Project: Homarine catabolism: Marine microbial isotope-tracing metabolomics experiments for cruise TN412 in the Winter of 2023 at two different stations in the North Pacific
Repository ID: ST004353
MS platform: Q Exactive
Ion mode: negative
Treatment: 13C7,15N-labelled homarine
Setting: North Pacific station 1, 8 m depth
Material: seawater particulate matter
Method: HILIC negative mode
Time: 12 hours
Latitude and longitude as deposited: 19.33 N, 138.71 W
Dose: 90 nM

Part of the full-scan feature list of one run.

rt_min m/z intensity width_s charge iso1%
21.02 199.170 3.3e4 93 - -
21.02 180.958 2.9e4 9 - -
21.02 100.039 2.2e4 9 - -
21.02 234.958 2.2e4 8 - -
21.04 109.040 1.4e5 5 - -
21.04 107.035 9.1e4 4 - -
21.04 148.051 5.2e4 10 - -
21.04 122.035 4.5e4 8 - -
21.04 82.029 4.5e4 22 - -
21.04 95.024 4.1e4 14 - -
21.04 120.056 4.0e4 8 - -
21.04 121.051 2.7e4 6 - -
21.04 90.009 2.0e4 11 - -
21.06 120.988 2.7e4 12 - -
21.06 114.935 2.6e4 21 - -
21.06 93.008 2.5e4 22 - -
21.06 220.949 2.5e4 19 - -
21.06 276.901 2.5e4 11 - -
21.06 96.008 2.3e4 8 - -
21.07 71.013 3.7e4 20 - -
21.07 234.945 3.0e4 12 - -
21.07 212.875 2.2e4 6 - -
21.07 93.000 1.7e4 10 - -
21.10 268.920 2.9e4 8 - -
21.12 134.894 2.6e4 20 - -
21.12 256.891 2.4e4 10 - -
21.15 164.983 3.4e4 23 - -
21.15 145.051 2.9e4 6 - -
21.15 180.958 2.8e4 14 - -
21.17 61.027 6.6e4 12 - -
21.17 262.908 3.2e4 18 - -
21.18 103.998 3.2e4 47 - -
21.18 224.930 2.7e4 9 - -
21.18 118.926 2.5e4 17 - -
21.20 121.028 1.3e5 102 - -
21.20 198.954 4.1e4 47 - -
21.21 61.017 9.1e4 10 - -
21.21 212.132 3.7e4 30 - -
21.23 169.098 3.8e4 39 - -
21.23 220.936 2.8e4 15 - -
21.25 208.953 2.4e4 7 - -
21.26 228.940 2.6e4 23 - -
21.29 61.027 6.4e4 5 - -
21.29 96.008 2.0e4 8 - -
21.31 109.941 6.0e4 128 - -
21.31 144.975 3.3e4 44 - -
21.31 136.051 2.7e4 5 - -
21.31 283.630 2.6e4 8 - -
21.31 78.958 2.4e4 9 - -
21.34 96.996 2.4e4 9 - -
21.34 111.019 1.8e4 8 - -
21.36 90.009 2.9e4 35 - -
21.37 228.932 2.8e4 11 - -
21.39 266.929 3.1e4 29 - -
21.41 256.236 4.1e4 88 - -
21.41 123.901 2.8e4 13 - -
21.42 151.039 3.3e4 57 - -
21.44 184.937 1.4e5 112 - -
21.44 213.074 1.1e5 10 - -
21.44 214.081 9.4e4 43 - -
21.44 200.911 4.0e4 121 - -
21.44 148.112 3.2e4 16 - -
21.47 78.958 3.7e4 7 - -
21.47 152.917 2.8e4 32 - -
21.47 256.891 2.5e4 26 - -
21.47 103.039 2.0e4 15 - -
21.47 105.045 2.0e4 6 - -
21.50 61.003 1.4e5 8 - -
21.50 68.013 4.0e4 9 - -
21.50 145.051 2.6e4 9 - -
21.50 96.008 1.9e4 9 - -
21.52 136.051 2.6e4 10 - -
21.55 78.918 3.2e4 12 - -
21.56 82.029 2.9e4 7 - -
21.56 111.936 2.6e4 15 - -
21.56 292.917 2.1e4 9 - -
21.58 71.013 3.3e4 8 - -
21.58 91.039 2.0e4 7 - -
21.60 61.026 5.5e4 20 - -
21.60 61.017 4.3e4 10 - -
21.60 180.958 3.0e4 25 - -
21.60 61.037 2.7e4 9 - -
21.63 220.949 2.5e4 17 - -
21.64 163.987 1.8e4 15 - -
21.68 95.979 2.4e4 10 - -
21.69 61.004 6.4e4 16 - -
21.71 114.019 2.5e4 29 - -
21.74 81.045 3.4e4 15 - -
21.74 120.988 3.1e4 39 - -
21.74 164.983 3.0e4 41 - -
21.75 211.279 2.5e4 20 - -
21.79 87.019 4.0e4 6 - -
21.79 95.979 3.8e4 17 - -
21.79 71.013 2.8e4 11 - -
21.79 260.936 2.6e4 7 - -
21.80 123.901 3.1e4 21 - -
21.80 228.070 3.0e4 14 - -
21.80 96.008 2.1e4 17 - -
21.82 227.013 3.0e4 49 - -
21.82 103.998 2.6e4 8 - -
21.83 109.040 1.4e5 4 - -
21.83 107.035 9.9e4 10 - -
21.83 328.925 3.7e4 26 - -
21.85 234.945 3.1e4 25 - -
21.87 61.027 5.4e4 21 - -
21.87 337.907 3.5e4 17 - -
21.87 300.905 2.2e4 9 - -
21.88 146.024 3.1e4 13 - -
21.88 220.948 2.6e4 16 - -
21.90 186.933 6.2e4 110 - -
21.91 140.965 2.8e4 18 - -
21.91 148.961 2.0e4 7 - -
21.93 78.958 3.9e4 20 - -
21.95 211.279 1.9e4 6 - -
21.99 61.002 1.8e5 5 - -
21.99 96.976 2.4e4 18 - -
22.01 61.008 3.7e4 30 - -
22.02 120.988 3.4e4 28 - -
22.04 61.026 4.6e4 10 - -
22.04 80.011 3.6e4 18 - -
22.04 165.040 2.3e4 7 - -
22.06 78.918 3.6e4 10 - -
22.06 224.930 3.1e4 22 - -
22.06 116.079 3.0e4 9 - -
22.06 91.039 2.2e4 13 - -
22.07 61.027 5.7e4 12 - -
22.07 61.005 3.9e4 6 - -
22.07 328.925 2.9e4 10 - -
22.07 148.112 2.9e4 14 - -
22.09 91.029 1.9e5 10 - -
22.09 145.051 1.1e5 9 - -
22.09 148.051 9.4e4 9 - -
22.09 134.035 8.3e4 11 - -
22.09 105.045 7.8e4 6 - -
22.09 130.040 6.4e4 8 - -
22.09 133.051 6.0e4 8 - -
22.09 121.051 5.6e4 21 - -
22.09 95.024 5.4e4 10 - -
22.09 123.055 4.4e4 11 - -
22.09 157.051 4.3e4 8 - -
22.09 61.009 4.0e4 25 - -
22.09 283.630 3.1e4 43 - -
22.10 138.066 5.0e4 7 - -
22.10 71.013 4.0e4 18 - -
22.10 137.035 2.9e4 7 - -
22.14 61.002 1.7e5 8 - -
22.15 132.056 1.8e5 6 - -
22.15 92.024 1.3e5 6 - -
22.15 122.035 8.5e4 18 - -
22.15 163.062 7.9e4 9 - -
22.15 150.067 7.6e4 7 - -
22.15 107.024 5.9e4 15 - -
22.15 124.051 5.4e4 8 - -
22.15 65.997 5.3e4 12 - -
22.15 121.040 5.0e4 10 - -
22.15 111.055 4.4e4 8 - -
22.15 99.019 3.7e4 19 - -
22.15 114.019 3.0e4 13 - -
22.15 125.035 2.9e4 8 - -
22.15 96.008 2.8e4 12 - -
22.15 211.279 2.3e4 7 - -
22.17 136.051 1.0e5 9 - -
22.17 82.029 9.7e4 5 - -
22.17 81.045 6.7e4 9 - -
22.17 118.040 5.3e4 8 - -
22.17 110.035 4.4e4 13 - -
22.17 108.019 3.8e4 13 - -
22.17 189.078 3.0e4 9 - -
22.17 103.039 2.1e4 17 - -
22.18 90.009 5.6e4 9 - -
22.18 212.132 3.8e4 108 - -
22.18 143.915 2.1e4 10 - -
22.20 68.013 1.3e5 12 - -
22.20 136.948 3.8e4 28 - -
22.20 111.936 2.6e4 25 - -
22.22 118.941 2.0e5 4 - -
22.22 166.957 1.8e5 4 - -
22.22 116.959 1.7e5 4 - -
22.22 188.939 1.4e5 4 - -
22.22 244.906 9.7e4 8 - -
22.22 138.940 7.8e4 5 - -
22.22 61.017 7.0e4 21 - -
22.22 158.934 6.1e4 8 - -
22.22 61.026 5.5e4 16 - -
22.22 238.891 3.1e4 16 - -
22.22 93.017 2.5e4 14 - -
22.26 61.026 5.8e4 12 - -
22.26 100.039 2.3e4 10 - -
22.28 283.629 3.2e4 10 - -
22.28 220.948 2.6e4 15 - -
22.28 91.039 2.0e4 4 - -
22.28 178.975 1.8e4 10 - -
22.33 138.940 3.7e4 4 - -
22.39 214.080 9.7e4 92 - -
22.39 78.918 3.0e4 7 - -
22.40 78.958 3.4e4 10 - -
22.40 111.937 2.8e4 6 - -
22.40 211.279 2.7e4 14 - -
22.44 61.027 5.8e4 10 - -
22.44 176.941 5.1e4 26 - -
